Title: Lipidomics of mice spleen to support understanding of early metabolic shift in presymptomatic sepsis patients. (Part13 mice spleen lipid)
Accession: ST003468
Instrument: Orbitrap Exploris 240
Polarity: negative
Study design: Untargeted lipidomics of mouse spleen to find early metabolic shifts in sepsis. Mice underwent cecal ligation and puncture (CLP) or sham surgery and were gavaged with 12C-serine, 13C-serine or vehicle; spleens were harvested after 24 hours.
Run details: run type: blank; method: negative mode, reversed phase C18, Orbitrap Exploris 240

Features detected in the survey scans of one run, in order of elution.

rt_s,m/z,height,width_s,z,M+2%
826,842.795,2.4e4,9,-,-
827,461.159,2.5e4,59,-,-
827,615.843,2.2e4,11,-,-
829,222.811,2.5e4,35,-,-
829,219.862,2.3e4,35,-,-
830,394.891,4.5e4,144,-,-
830,726.624,2.2e4,6,-,-
831,328.904,2.3e4,25,-,-
831,527.446,2.5e4,16,-,-
831,307.935,2.4e4,26,-,-
832,263.852,2.2e4,30,-,-
833,383.353,2.1e4,15,-,-
833,652.799,2.2e4,9,-,-
835,520.837,2.2e4,23,-,-
836,1238.280,3.4e4,3,-,-
837,1336.197,4.3e4,3,1,-
837,223.028,3.2e4,5,-,-
837,239.060,2.7e4,3,-,-
837,306.937,2.6e4,61,-,-
838,308.917,2.6e4,9,-,-
838,618.844,2.1e4,16,-,-
839,453.867,2.3e4,6,-,-
840,571.497,2.5e4,39,-,-
840,637.833,2.2e4,6,-,-
841,525.866,2.9e4,25,-,-
842,598.516,3.2e4,37,-,-
842,295.043,2.2e4,44,-,-
843,705.576,3.5e4,8,-,-
843,650.567,2.9e4,8,1,-
843,627.557,4.6e4,10,1,-
843,341.913,3.3e4,42,-,-
843,201.802,2.4e4,44,-,-
844,654.579,5.5e4,7,1,-
845,723.577,2.4e4,31,1,-
845,379.934,2.1e4,38,-,-
846,273.918,2.1e4,59,-,-
847,506.132,2.1e4,46,-,-
847,649.513,2.4e4,36,-,-
848,322.872,2.1e4,55,-,-
849,351.941,2.6e4,32,-,-
